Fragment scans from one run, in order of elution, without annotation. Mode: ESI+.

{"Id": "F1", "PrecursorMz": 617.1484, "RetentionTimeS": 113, "data": {"325.0673": 7, "355.0766": 5, "379.0804": 5, "429.0533": 9, "447.0540": 5, "459.0612": 9, "475.1306": 5, "497.1087": 18, "509.1162": 7, "577.1529": 6, "581.1220": 12, "595.1619": 7, "599.1429": 22, "600.1408": 12, "614.1420": 15, "614.6470": 16, "615.1326": 7, "617.1507": 100}}

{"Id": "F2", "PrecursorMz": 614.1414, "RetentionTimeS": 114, "data": {"151.0367": 27, "325.0710": 44, "337.0736": 63, "355.0800": 57, "379.0781": 35, "400.0422": 38, "429.0502": 69, "441.0510": 36, "459.0647": 28, "459.0927": 26, "497.1112": 38, "509.1034": 29, "527.1163": 44, "531.0881": 48, "581.1201": 29, "595.1690": 57, "599.1334": 100, "614.1432": 74}}

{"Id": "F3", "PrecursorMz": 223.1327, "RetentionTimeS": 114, "data": {"85.0278": 33, "93.0714": 19, "105.0703": 27, "109.1010": 14, "113.0232": 19, "121.0646": 30, "123.0423": 20, "123.1162": 15, "131.0864": 15, "147.0810": 14, "149.0593": 100, "159.1166": 33, "167.0702": 98, "168.0737": 16, "177.1304": 22, "188.1167": 19, "205.1212": 78, "223.1289": 68}}

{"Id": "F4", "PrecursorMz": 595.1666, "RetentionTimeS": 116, "data": {"295.0604": 24, "307.0622": 18, "325.0695": 18, "326.0780": 18, "337.0702": 29, "337.1045": 26, "349.0708": 23, "351.0838": 16, "355.0794": 24, "379.0790": 37, "409.0896": 17, "421.0930": 27, "427.0982": 20, "439.1071": 27, "457.1014": 33, "475.1194": 23, "577.1495": 56, "595.1725": 100}}

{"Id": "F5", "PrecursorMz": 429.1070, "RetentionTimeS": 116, "data": {"156.9894": 11, "162.0509": 16, "175.0409": 11, "177.0552": 17, "191.0689": 11, "207.0633": 46, "207.1005": 11, "223.0398": 11, "229.0715": 14, "253.1106": 37, "271.1235": 62, "272.1331": 14, "297.1004": 33, "307.0881": 20, "315.1093": 100, "333.1245": 27, "339.1201": 17, "343.1092": 11}}

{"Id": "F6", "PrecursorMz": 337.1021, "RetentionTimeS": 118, "data": {"91.0527": 12, "110.9749": 8, "120.0506": 7, "148.0381": 8, "149.0074": 11, "157.1030": 8, "163.0426": 13, "189.0436": 9, "211.0338": 8, "234.0608": 8, "237.0439": 8, "245.0000": 8, "251.1230": 9, "261.0331": 9, "280.7807": 10, "316.1054": 13, "335.1021": 16, "337.1046": 100}}

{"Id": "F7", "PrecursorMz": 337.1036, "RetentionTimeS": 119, "data": {"139.0395": 8, "156.9776": 5, "163.0345": 12, "169.1237": 6, "200.0592": 7, "234.0190": 6, "237.0334": 5, "256.0729": 6, "269.0074": 6, "275.1584": 7, "287.0793": 7, "294.9165": 12, "306.1075": 5, "317.1288": 6, "322.0899": 5, "335.1322": 6, "335.1807": 6, "337.1024": 100}}

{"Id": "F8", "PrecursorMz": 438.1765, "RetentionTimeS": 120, "data": {"147.0388": 10, "153.1288": 26, "171.1351": 11, "177.0550": 16, "188.0698": 26, "189.1491": 15, "198.9322": 10, "204.0701": 11, "216.0976": 23, "218.0812": 16, "221.1958": 25, "249.0566": 10, "258.1140": 24, "273.0158": 11, "276.1268": 34, "289.0543": 42, "371.0534": 11, "438.1785": 100}}

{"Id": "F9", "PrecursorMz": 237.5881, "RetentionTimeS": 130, "data": {"80.0402": 4, "81.0709": 6, "84.0471": 4, "127.0320": 30, "129.0289": 10, "139.0345": 4, "145.0698": 6, "154.9643": 4, "173.9955": 4, "175.0388": 29, "186.1037": 28, "187.0349": 6, "201.1578": 6, "203.0676": 100, "227.0681": 6, "230.0128": 5, "230.0972": 38, "231.0891": 4}}

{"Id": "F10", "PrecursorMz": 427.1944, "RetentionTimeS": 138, "data": {"134.0996": 9, "135.1178": 10, "162.0528": 22, "175.0380": 23, "207.0687": 16, "229.0822": 9, "238.1196": 9, "245.0399": 9, "262.0676": 9, "270.2830": 9, "299.1085": 9, "309.0933": 11, "357.0695": 10, "359.0957": 8, "397.0751": 9, "407.0959": 11, "425.1519": 20, "427.1897": 100}}

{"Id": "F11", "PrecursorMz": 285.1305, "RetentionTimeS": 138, "data": {"143.1136": 2, "154.0670": 2, "155.9782": 2, "156.0300": 2, "170.0536": 2, "171.0606": 2, "173.0544": 2, "174.0523": 2, "200.0742": 3, "205.1171": 2, "215.0637": 2, "243.0563": 2, "256.0892": 2, "273.0774": 2, "282.0648": 2, "282.0896": 2, "283.1554": 2, "285.1311": 100}}

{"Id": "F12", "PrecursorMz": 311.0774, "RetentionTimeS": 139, "data": {"87.9990": 6, "119.0537": 6, "135.1180": 6, "138.0641": 7, "141.0555": 9, "147.0336": 6, "151.0388": 100, "152.0405": 12, "175.0380": 26, "207.0655": 48, "208.0651": 10, "219.0190": 7, "237.0376": 7, "273.1485": 6, "290.0835": 6, "295.0989": 7, "309.2130": 6, "311.0789": 9}}

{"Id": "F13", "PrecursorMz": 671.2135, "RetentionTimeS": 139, "data": {"119.0491": 6, "121.0663": 5, "138.0908": 9, "175.0381": 17, "177.0544": 32, "178.0609": 7, "207.0645": 100, "208.0671": 10, "325.1076": 5, "332.0527": 5, "338.0952": 6, "347.0770": 15, "348.0913": 5, "369.1219": 24, "411.1984": 8, "465.1672": 4, "624.2423": 5, "654.2553": 7}}

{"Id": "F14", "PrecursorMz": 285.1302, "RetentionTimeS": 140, "data": {"133.0536": 12, "159.0016": 12, "161.0122": 11, "174.1413": 14, "181.0497": 100, "185.0142": 15, "203.0234": 29, "213.0551": 12, "221.0375": 15, "228.0622": 13, "230.0801": 13, "252.0146": 15, "252.0549": 48, "254.0483": 23, "261.0617": 39, "264.0695": 11, "272.0650": 20, "285.1324": 53}}

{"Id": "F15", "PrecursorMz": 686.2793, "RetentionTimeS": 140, "data": {"121.0630": 21, "127.0379": 5, "133.0270": 6, "147.0416": 5, "149.0565": 5, "152.1073": 18, "175.0344": 5, "177.0541": 100, "178.0596": 16, "207.0631": 35, "285.0742": 5, "305.0843": 5, "361.0847": 7, "369.1216": 12, "461.0748": 5, "489.2072": 9, "638.2587": 7, "686.2753": 56}}

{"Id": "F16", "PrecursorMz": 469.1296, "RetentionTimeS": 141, "data": {"127.0433": 6, "145.0503": 6, "181.0507": 14, "181.1628": 5, "183.0508": 7, "207.0653": 13, "263.0565": 6, "287.0885": 7, "383.0947": 81, "384.0971": 10, "419.7732": 6, "425.1944": 5, "433.1642": 5, "451.1811": 6, "467.1064": 6, "467.1467": 10, "467.1897": 6, "469.1333": 100}}

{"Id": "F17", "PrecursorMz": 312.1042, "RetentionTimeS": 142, "data": {"105.0340": 30, "149.0563": 16, "151.0378": 21, "158.9960": 11, "159.0793": 10, "167.0714": 47, "175.0364": 9, "193.0833": 22, "203.0401": 9, "208.0557": 9, "224.1093": 10, "230.0042": 9, "231.0817": 13, "240.0819": 38, "252.0801": 12, "282.0851": 16, "303.1095": 12, "312.1043": 100}}

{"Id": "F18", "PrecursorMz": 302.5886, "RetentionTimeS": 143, "data": {"87.0468": 33, "98.9731": 54, "105.0339": 100, "137.0572": 48, "155.0066": 34, "158.9957": 60, "177.0016": 42, "187.0767": 60, "215.9991": 34, "218.9773": 34, "224.1099": 97, "237.0274": 62, "259.0899": 33, "279.0391": 92, "280.0550": 37, "281.0903": 44, "298.0740": 58, "299.0846": 44}}

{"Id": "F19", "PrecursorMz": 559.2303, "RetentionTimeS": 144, "data": {"85.0271": 7, "117.0335": 8, "145.0277": 24, "147.0452": 16, "160.0753": 48, "173.0606": 8, "175.0380": 23, "177.0544": 100, "191.1177": 7, "207.0652": 69, "208.0664": 8, "223.0613": 5, "284.0601": 5, "324.1183": 5, "339.1136": 5, "351.0977": 8, "366.1404": 6, "559.2332": 89}}

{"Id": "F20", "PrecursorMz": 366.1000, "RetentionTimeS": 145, "data": {"175.0396": 12, "187.0376": 13, "203.0699": 100, "204.0722": 12, "245.0820": 24, "366.0989": 52}}

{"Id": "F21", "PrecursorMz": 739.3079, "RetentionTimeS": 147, "data": {"145.0308": 10, "150.1009": 5, "151.0367": 5, "160.0739": 6, "177.0532": 14, "207.0697": 7, "219.0672": 5, "249.0803": 8, "249.1139": 10, "280.0754": 6, "386.1629": 5, "430.1367": 7, "464.8815": 6, "592.1919": 5, "647.1837": 4, "736.2548": 10, "737.2778": 8, "739.3082": 100}}

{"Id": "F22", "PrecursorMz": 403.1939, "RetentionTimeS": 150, "data": {"85.0289": 8, "97.0276": 4, "105.0169": 7, "127.0396": 12, "145.0477": 4, "153.0532": 11, "159.0281": 11, "185.1150": 100, "186.1173": 8}}

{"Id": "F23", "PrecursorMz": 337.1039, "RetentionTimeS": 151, "data": {"97.0319": 7, "105.0696": 7, "121.0270": 7, "171.1190": 8, "175.0384": 14, "267.1156": 10, "286.0526": 10, "286.0761": 6, "294.9509": 7, "295.9182": 7, "297.1101": 7, "311.0669": 7, "312.9286": 15, "313.3671": 13, "322.1236": 7, "323.0474": 7, "328.1118": 7, "337.1006": 100}}

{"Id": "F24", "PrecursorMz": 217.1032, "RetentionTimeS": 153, "data": {"93.0734": 5, "121.0647": 100, "122.0651": 14, "134.0593": 79, "135.0638": 9, "170.0396": 8, "174.9766": 4, "193.0569": 7, "202.0806": 4, "217.1010": 18}}

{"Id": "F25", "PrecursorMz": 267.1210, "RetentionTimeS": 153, "data": {"131.0872": 5, "145.0621": 6, "157.0654": 7, "159.0781": 8, "169.0767": 9, "187.0751": 10, "189.0924": 4, "203.0674": 5, "204.0750": 14, "219.1035": 8, "249.1117": 100, "250.1196": 17}}

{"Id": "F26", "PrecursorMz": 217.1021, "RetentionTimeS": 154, "data": {"91.0582": 8, "103.0515": 5, "121.0641": 100, "122.0661": 10, "132.0431": 6, "134.0592": 73, "135.0614": 17, "152.0711": 5, "170.0571": 4, "179.0506": 7, "184.0309": 6, "189.0897": 10, "191.0546": 4, "193.0548": 10, "194.8340": 4, "198.9988": 6, "217.1031": 22}}

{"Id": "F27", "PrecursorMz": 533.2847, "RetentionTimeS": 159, "data": {"105.0351": 8, "121.1019": 8, "134.0585": 4, "147.0446": 13, "160.0739": 10, "175.0397": 25, "205.1348": 3, "207.0643": 82, "208.0688": 11, "224.1139": 4, "242.1178": 5, "337.1101": 5, "342.1544": 3, "369.1134": 15, "470.2138": 4, "533.2858": 100}}

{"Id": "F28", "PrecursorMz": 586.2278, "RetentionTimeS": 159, "data": {"147.0437": 7, "175.0401": 25, "177.0512": 5, "207.0636": 20, "218.1164": 25, "219.1244": 8, "336.1446": 10, "380.1681": 100, "381.1720": 24, "586.2302": 77}}

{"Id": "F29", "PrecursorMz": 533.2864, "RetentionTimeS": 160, "data": {"115.0394": 5, "119.0496": 7, "121.1001": 8, "145.0270": 6, "147.0450": 14, "148.0479": 4, "175.0388": 29, "207.0646": 100, "208.0696": 14, "223.1049": 4, "224.1041": 4, "245.0808": 5, "352.1033": 6, "355.1145": 9, "369.1164": 8, "385.1315": 6, "531.1860": 7, "533.2826": 59}}

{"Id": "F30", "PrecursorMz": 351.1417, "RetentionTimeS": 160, "data": {"127.0000": 14, "175.0420": 7, "203.0261": 9, "219.0217": 8, "237.0269": 12, "245.0382": 6, "247.1287": 44, "265.1387": 13, "271.0585": 49, "272.0639": 15, "309.0671": 8, "318.0640": 16, "323.0626": 5, "327.0710": 6, "328.0679": 6, "341.0703": 14, "349.1424": 12, "351.1385": 100}}

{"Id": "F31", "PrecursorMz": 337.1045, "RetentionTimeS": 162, "data": {"110.1063": 4, "147.0321": 5, "167.0687": 4, "175.0020": 4, "189.0058": 6, "207.0672": 8, "214.1216": 5, "215.0648": 6, "217.0802": 5, "225.9801": 5, "271.0428": 8, "271.0676": 10, "290.0657": 5, "294.0596": 5, "294.9063": 5, "296.9277": 4, "324.0913": 5, "337.1037": 100}}

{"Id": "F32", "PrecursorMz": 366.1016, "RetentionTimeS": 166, "data": {"85.0268": 6, "153.0179": 24, "177.0537": 20, "179.0338": 5, "185.0119": 5, "201.0085": 5, "203.0201": 8, "219.0133": 10, "237.0267": 12, "261.0550": 4, "303.0850": 54, "304.0899": 8, "325.0764": 61, "334.0799": 67, "343.0858": 100, "344.0875": 7, "355.0900": 4, "359.0410": 5}}

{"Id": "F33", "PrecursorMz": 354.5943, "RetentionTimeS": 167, "data": {"153.0215": 32, "177.0564": 31, "184.0085": 9, "185.0132": 10, "189.0141": 11, "201.0509": 13, "203.0218": 17, "219.0163": 17, "236.0645": 10, "259.0466": 14, "303.0867": 61, "304.0941": 13, "325.0766": 93, "326.0804": 12, "327.0202": 16, "334.0776": 59, "343.0832": 100, "344.0886": 19}}

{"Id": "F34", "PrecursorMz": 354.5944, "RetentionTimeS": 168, "data": {"112.9916": 9, "128.9868": 11, "145.0281": 9, "153.0172": 36, "175.0403": 12, "177.0552": 25, "189.0108": 12, "192.0953": 10, "237.0286": 17, "285.0701": 12, "303.0840": 53, "304.0896": 23, "325.0761": 39, "334.0834": 36, "336.1544": 10, "337.0995": 13, "343.0462": 15, "343.0880": 100}}

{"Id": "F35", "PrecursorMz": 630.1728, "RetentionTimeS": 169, "data": {"129.0539": 14, "177.0536": 20, "207.0639": 11, "301.0713": 54, "302.0695": 12, "303.0845": 100, "304.0877": 25, "331.1000": 15, "375.0399": 11, "393.0508": 15, "395.0695": 13, "449.1432": 16, "463.1274": 19, "465.1354": 15, "475.1068": 13, "476.1132": 22, "628.1567": 11, "630.1722": 53}}

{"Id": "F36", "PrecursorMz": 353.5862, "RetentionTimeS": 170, "data": {"137.0578": 21, "161.0141": 27, "167.0716": 43, "201.1095": 15, "203.0166": 15, "205.0883": 13, "219.0237": 19, "236.9944": 13, "249.0998": 14, "271.0601": 14, "301.0679": 100, "302.0701": 20, "303.0781": 14, "311.1057": 16, "325.0765": 15, "333.0714": 33, "334.0773": 15, "343.0851": 22}}

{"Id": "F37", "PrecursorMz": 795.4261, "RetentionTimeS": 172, "data": {"145.0298": 3, "150.1003": 3, "177.0550": 5, "187.0724": 3, "200.1405": 3, "207.0647": 4, "213.0815": 3, "234.1143": 12, "256.1440": 6, "265.0511": 3, "268.1345": 4, "284.1357": 8, "301.0658": 9, "398.1860": 10, "503.0828": 3, "533.1347": 3, "792.2589": 4, "795.4294": 100}}

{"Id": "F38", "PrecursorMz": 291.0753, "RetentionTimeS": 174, "data": {"131.0461": 17, "158.0144": 24, "159.0042": 19, "186.0093": 44, "187.0114": 18, "203.9977": 19, "204.0173": 60, "221.0579": 18, "222.0284": 100, "229.0858": 27, "233.0601": 19, "240.0165": 18, "240.0367": 34, "249.7763": 18, "251.0668": 28, "269.0805": 24, "272.0560": 19, "279.1028": 20}}

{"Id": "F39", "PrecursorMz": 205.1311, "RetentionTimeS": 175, "data": {"105.0338": 16, "107.1078": 16, "113.0366": 9, "119.0494": 21, "124.9885": 15, "143.0880": 11, "158.0380": 10, "160.0212": 32, "170.1235": 16, "174.9863": 9, "175.0367": 32, "177.0526": 18, "179.0652": 13, "179.1217": 10, "182.9835": 23, "183.9677": 13, "184.9675": 12, "205.1341": 100}}

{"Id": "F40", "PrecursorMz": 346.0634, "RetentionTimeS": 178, "data": {"125.0593": 21, "175.0249": 15, "182.9967": 17, "195.0208": 17, "219.0180": 13, "221.0106": 18, "223.0783": 11, "225.0140": 14, "245.1121": 16, "254.9998": 14, "261.0269": 12, "279.0337": 16, "304.3153": 12, "324.0673": 31, "326.0524": 12, "332.0524": 25, "344.2346": 13, "346.0649": 100}}

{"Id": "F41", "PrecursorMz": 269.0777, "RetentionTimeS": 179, "data": {"108.0890": 6, "114.1033": 6, "119.0864": 7, "123.1169": 5, "130.0653": 5, "134.0621": 6, "143.0865": 7, "173.0087": 6, "178.9926": 7, "201.1579": 7, "216.9377": 6, "228.8874": 8, "229.0767": 7, "243.1245": 5, "244.0944": 6, "253.0572": 7, "267.1085": 8, "269.0798": 100}}

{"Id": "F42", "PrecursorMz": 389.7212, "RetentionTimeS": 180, "data": {"86.0955": 9, "130.0667": 6, "159.0895": 7, "161.0956": 3, "177.0543": 3, "185.1032": 3, "254.1606": 5, "309.1908": 3, "334.1821": 5, "340.2192": 8, "340.7095": 4, "353.7099": 4, "354.1997": 7, "354.7068": 4, "367.7262": 3, "375.7217": 15, "376.2252": 10, "389.7208": 100}}

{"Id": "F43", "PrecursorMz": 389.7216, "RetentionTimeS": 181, "data": {"132.0829": 4, "161.0970": 4, "169.1051": 4, "175.0364": 3, "176.0363": 4, "177.0518": 5, "212.1388": 4, "225.1060": 4, "237.1321": 5, "340.2121": 9, "354.2010": 9, "354.7095": 10, "355.0613": 3, "375.7319": 22, "376.2317": 4, "381.2144": 4, "387.6732": 4, "389.7232": 100}}

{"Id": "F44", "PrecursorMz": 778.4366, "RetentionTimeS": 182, "data": {"169.0974": 1, "177.0550": 1, "207.0640": 1, "212.1422": 2, "237.1362": 1, "244.1093": 2, "306.1919": 2, "334.1910": 2, "351.2142": 2, "480.2354": 2, "577.2922": 1, "662.3759": 1, "679.4032": 1, "750.4410": 1, "751.4542": 1, "761.4125": 2, "762.4131": 1, "778.4365": 100}}

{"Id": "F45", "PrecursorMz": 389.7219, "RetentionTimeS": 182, "data": {"109.0261": 8, "115.0381": 9, "159.1221": 9, "179.0774": 8, "198.0664": 9, "229.0860": 26, "232.1009": 8, "253.0808": 8, "340.7018": 8, "349.0915": 9, "349.1377": 9, "351.1312": 9, "354.7085": 8, "367.1462": 8, "374.0821": 10, "375.7312": 23, "379.1212": 8, "389.7222": 100}}

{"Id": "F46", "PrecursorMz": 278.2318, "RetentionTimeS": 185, "data": {"75.0464": 5, "88.0764": 9, "144.1388": 5, "150.0257": 6, "157.9883": 5, "186.1480": 5, "187.1590": 6, "188.1569": 5, "190.0519": 5, "201.0533": 7, "204.1584": 10, "207.0879": 7, "213.9218": 8, "215.0225": 8, "234.9521": 5, "251.0826": 6, "269.9105": 5, "278.2323": 100}}

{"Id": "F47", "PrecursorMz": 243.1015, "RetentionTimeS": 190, "data": {"98.9510": 15, "131.0483": 28, "145.1020": 13, "151.0784": 12, "152.0631": 15, "157.0679": 15, "168.0581": 12, "175.0404": 20, "177.0327": 12, "185.7798": 15, "187.0382": 22, "188.8198": 16, "189.0535": 39, "190.0704": 13, "191.0504": 12, "201.0529": 22, "214.0536": 20, "243.0980": 100}}

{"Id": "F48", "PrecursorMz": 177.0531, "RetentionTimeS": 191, "data": {"83.0841": 13, "88.9534": 6, "125.0024": 25, "132.0100": 10, "135.9868": 6, "148.0200": 7, "149.0609": 11, "157.9683": 13, "157.9929": 4, "161.1320": 9, "163.9719": 7, "177.0548": 100}}

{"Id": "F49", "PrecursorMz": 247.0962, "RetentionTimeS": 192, "data": {"128.0634": 7, "131.0494": 17, "155.0826": 7, "175.0399": 11, "175.0805": 8, "177.0245": 9, "177.0564": 8, "185.0643": 10, "190.0555": 19, "197.0594": 7, "213.0534": 41, "214.0603": 16, "214.2404": 11, "229.0826": 100, "230.0904": 8, "238.0847": 9, "245.0855": 13, "247.0981": 80}}

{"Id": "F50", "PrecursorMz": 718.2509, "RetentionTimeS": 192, "data": {"121.1001": 14, "149.0604": 24, "150.0628": 13, "181.0485": 34, "187.1546": 14, "191.0700": 54, "207.0656": 27, "209.0792": 95, "337.1017": 23, "355.1180": 23, "387.1447": 100, "417.1336": 19, "417.1537": 20, "418.1628": 15, "468.6788": 15, "547.1866": 15, "716.3127": 14, "718.2579": 19}}

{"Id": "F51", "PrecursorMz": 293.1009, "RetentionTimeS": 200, "data": {"170.0585": 15, "176.0225": 15, "192.1118": 19, "202.0238": 15, "205.0536": 20, "217.0464": 44, "217.0831": 22, "218.0871": 16, "220.0451": 15, "221.0480": 75, "222.0789": 20, "233.0850": 100, "235.0804": 28, "237.0316": 24, "251.0691": 100, "257.9161": 17, "275.0865": 47, "280.0732": 18}}

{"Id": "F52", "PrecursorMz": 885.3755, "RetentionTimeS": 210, "data": {"120.0813": 7, "137.0595": 8, "146.0582": 11, "157.0967": 26, "162.0570": 10, "178.0599": 6, "207.0612": 10, "224.1040": 8, "243.1141": 11, "261.1228": 12, "321.1442": 7, "325.1017": 6, "330.1476": 24, "342.0807": 7, "620.1564": 7, "676.3170": 6, "723.9759": 8, "885.3822": 100}}

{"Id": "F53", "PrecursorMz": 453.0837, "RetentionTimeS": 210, "data": {"175.0399": 10, "187.0352": 10, "203.0699": 100, "204.0731": 13, "223.1405": 5, "245.0780": 35, "246.0813": 4, "274.0615": 4, "288.0840": 12, "331.1835": 6}}

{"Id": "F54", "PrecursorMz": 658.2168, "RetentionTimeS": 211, "data": {"121.1036": 20, "207.0701": 19, "269.0800": 18, "337.1028": 21, "372.1611": 17, "415.1508": 19, "467.1760": 43, "468.1704": 30, "485.1290": 15, "485.1850": 64, "486.1927": 19, "503.1938": 15, "589.1998": 18, "600.1803": 15, "607.2116": 17, "617.1882": 34, "635.2077": 100, "636.1954": 31}}

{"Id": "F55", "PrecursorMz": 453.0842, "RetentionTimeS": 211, "data": {"134.0674": 7, "151.1074": 8, "175.0387": 38, "175.0615": 8, "177.0585": 7, "203.0693": 100, "204.0733": 13, "216.0774": 7, "245.0815": 22, "251.0254": 7, "273.0641": 11, "288.0855": 74, "289.0836": 9, "308.1674": 13, "358.0823": 7, "450.1399": 9, "451.2304": 21, "453.0842": 11}}

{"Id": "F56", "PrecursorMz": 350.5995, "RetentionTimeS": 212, "data": {"164.9991": 13, "189.0556": 16, "201.0554": 16, "209.1040": 13, "217.0620": 13, "226.0607": 16, "251.0651": 22, "268.0764": 15, "273.0750": 16, "281.0691": 18, "287.0667": 17, "292.0759": 18, "293.0801": 30, "315.0827": 100, "325.1168": 24, "326.0915": 14, "326.1223": 13, "337.1082": 15}}

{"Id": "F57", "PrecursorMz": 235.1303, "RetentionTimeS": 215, "data": {"85.0660": 9, "91.0523": 13, "99.9859": 10, "127.0123": 6, "134.9254": 9, "149.0947": 7, "156.9742": 9, "159.0637": 9, "160.0744": 6, "196.1615": 8, "198.9280": 9, "201.9162": 8, "205.7807": 5, "229.9897": 7, "233.0685": 10, "235.1329": 100}}

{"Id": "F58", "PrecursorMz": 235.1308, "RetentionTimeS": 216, "data": {"99.9861": 10, "153.0876": 11, "156.0697": 12, "173.0625": 6, "176.1077": 6, "188.9877": 8, "189.1307": 7, "192.9580": 6, "197.8724": 10, "198.9291": 7, "201.0903": 8, "201.1727": 7, "206.0659": 9, "207.1060": 11, "216.9410": 7, "217.0269": 8, "231.9347": 8, "235.1293": 100}}

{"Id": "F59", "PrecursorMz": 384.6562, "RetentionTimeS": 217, "data": {"105.0333": 59, "106.0375": 18, "127.0418": 10, "135.1135": 10, "162.0523": 14, "168.0813": 11, "169.0652": 14, "253.0837": 10, "270.7678": 15, "272.1122": 11, "298.0365": 11, "359.0654": 11, "363.1464": 18, "378.9909": 11, "383.0013": 10, "383.0796": 12, "383.1537": 13, "384.6552": 100}}

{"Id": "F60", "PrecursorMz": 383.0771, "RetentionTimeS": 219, "data": {"105.0347": 100, "106.0400": 21, "159.0409": 10, "163.0387": 7, "175.0374": 6, "187.1510": 6, "239.0265": 8, "243.0863": 7, "246.9812": 8, "259.0722": 7, "264.0634": 8, "303.1497": 8, "311.0959": 7, "319.0327": 8, "320.1400": 10, "361.1039": 15, "381.1508": 8, "383.0756": 30}}

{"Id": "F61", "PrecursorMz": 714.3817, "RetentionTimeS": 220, "data": {"123.0785": 14, "165.0568": 21, "169.1317": 18, "170.1449": 15, "201.0573": 15, "237.0640": 15, "245.0789": 16, "330.1296": 14, "360.1929": 15, "364.1523": 14, "417.2025": 18, "433.1207": 14, "449.1964": 18, "464.2461": 15, "549.7407": 16, "654.5631": 15, "696.3707": 15, "714.3752": 100}}

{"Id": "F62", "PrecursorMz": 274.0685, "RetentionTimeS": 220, "data": {"189.0238": 11, "198.9256": 9, "203.0546": 9, "214.0484": 12, "216.9392": 34, "224.1074": 14, "229.0882": 9, "231.0502": 36, "234.8999": 12, "234.9575": 30, "235.9490": 10, "236.9464": 11, "244.0956": 14, "252.9604": 30, "254.0836": 9, "257.0077": 11, "257.9713": 16, "274.0672": 100}}

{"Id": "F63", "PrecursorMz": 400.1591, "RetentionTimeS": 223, "data": {"109.0670": 4, "116.0475": 4, "134.0603": 100, "204.9933": 6, "215.0152": 4, "220.0469": 4, "248.1089": 4, "272.0672": 6, "275.0834": 4, "291.8921": 4, "296.0680": 6, "296.1133": 51, "302.2823": 5, "374.9675": 5, "378.1360": 5, "381.0926": 5, "390.1540": 5, "400.1598": 24}}

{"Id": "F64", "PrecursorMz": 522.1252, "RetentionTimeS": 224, "data": {"231.0552": 9, "259.0453": 5, "274.0704": 100, "275.0755": 12, "522.1263": 46}}

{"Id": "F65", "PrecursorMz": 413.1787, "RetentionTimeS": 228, "data": {"134.1430": 2, "187.0980": 3, "196.9992": 3, "206.2546": 2, "207.0730": 3, "227.0876": 9, "245.1345": 8, "267.1188": 11, "292.0111": 3, "299.0432": 2, "332.0910": 4, "348.2605": 2, "352.1789": 2, "355.1018": 4, "357.1221": 2, "371.1979": 3, "377.0655": 3, "413.1773": 100}}

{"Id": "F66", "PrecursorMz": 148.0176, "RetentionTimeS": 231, "data": {"78.9938": 9, "105.0323": 5, "124.0212": 16, "126.0407": 14, "130.0063": 19, "148.0183": 100}}

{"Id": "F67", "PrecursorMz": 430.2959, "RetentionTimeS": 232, "data": {"85.1036": 13, "99.1176": 39, "113.1008": 8, "113.1302": 17, "132.9568": 8, "169.1938": 44, "181.0932": 11, "184.2022": 8, "185.0088": 12, "186.2230": 100, "213.1627": 8, "262.1065": 9, "267.0660": 13, "280.0335": 9, "308.1001": 8, "328.8195": 8, "375.0154": 8, "381.7873": 8}}

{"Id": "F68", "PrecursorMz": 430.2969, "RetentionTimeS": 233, "data": {"85.1024": 26, "124.0773": 11, "148.0510": 13, "169.2000": 11, "186.2204": 100, "191.0821": 10, "203.0729": 10, "207.0672": 9, "250.0815": 10, "270.1638": 12, "283.0313": 10, "305.1793": 11, "329.0877": 10, "359.1053": 9, "366.8750": 10, "368.8788": 12, "393.0950": 9, "397.0646": 11}}

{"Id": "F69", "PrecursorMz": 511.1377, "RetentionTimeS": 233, "data": {"119.0786": 9, "149.0588": 10, "175.0444": 9, "177.0491": 17, "207.0658": 12, "265.0770": 9, "267.0635": 100, "268.0664": 41, "281.0769": 23, "289.0531": 10, "299.0908": 10, "375.1721": 8, "384.1819": 12, "395.0833": 9, "466.8971": 8, "497.1284": 12, "497.4519": 9, "509.2274": 13}}

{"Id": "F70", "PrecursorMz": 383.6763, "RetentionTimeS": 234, "data": {"304.1340": 1, "306.1453": 1, "312.1086": 1, "313.1401": 1, "320.1495": 1, "326.1633": 1, "337.1128": 1, "340.1622": 1, "354.6745": 1, "360.1693": 1, "361.1758": 1, "368.6720": 3, "369.6781": 2, "370.1804": 1, "374.6709": 16, "375.1731": 5, "377.6774": 1, "383.6775": 100}}

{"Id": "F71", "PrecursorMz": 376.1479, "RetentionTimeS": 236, "data": {"130.0658": 17, "131.0679": 2, "143.0754": 1, "147.8864": 1, "170.0594": 6, "220.9944": 1, "243.0904": 1, "262.0828": 1, "275.0693": 1, "282.1137": 1, "296.0896": 1, "298.0922": 1, "321.1002": 1, "325.0970": 1, "335.1085": 1, "362.1489": 5, "363.1460": 1, "376.1478": 100}}

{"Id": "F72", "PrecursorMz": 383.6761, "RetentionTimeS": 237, "data": {"130.0646": 12, "174.0586": 4, "202.0696": 5, "206.0953": 4, "240.0493": 4, "243.1044": 5, "244.0997": 4, "269.1263": 4, "297.1209": 5, "318.0794": 5, "318.1328": 5, "332.1425": 4, "362.1896": 4, "368.6761": 4, "374.6715": 18, "375.1663": 5, "381.2147": 4, "383.6751": 100}}

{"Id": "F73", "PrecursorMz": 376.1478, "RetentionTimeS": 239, "data": {"107.0474": 4, "129.0742": 5, "130.0656": 25, "170.0652": 4, "205.0777": 4, "218.0888": 4, "230.0677": 4, "288.9105": 5, "308.9047": 6, "310.0706": 5, "312.1152": 7, "321.1268": 4, "339.0558": 6, "346.9457": 4, "349.0609": 4, "365.1097": 4, "366.1194": 4, "376.1479": 100}}

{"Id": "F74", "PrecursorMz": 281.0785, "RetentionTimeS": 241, "data": {"81.0712": 70, "135.0871": 55, "175.0402": 40, "183.1169": 57, "196.0782": 72, "197.0044": 57, "203.1092": 92, "203.9506": 90, "205.9331": 43, "209.2070": 35, "214.9913": 70, "237.0282": 82, "238.1588": 45, "245.1524": 40, "262.1002": 60, "268.8197": 100, "271.1107": 68, "272.1110": 65}}

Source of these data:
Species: Citrus sinensis
Acquired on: maXis 4G
Preparation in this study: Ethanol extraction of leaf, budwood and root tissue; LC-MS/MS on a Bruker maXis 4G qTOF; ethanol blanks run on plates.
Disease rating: 1
Strain: Parson Brown scion
Material: Budwood
Genotype: rootstock Sour Orange
Extract: ethanol
Setting: orchard grove
Health: Non-Survivor
Study: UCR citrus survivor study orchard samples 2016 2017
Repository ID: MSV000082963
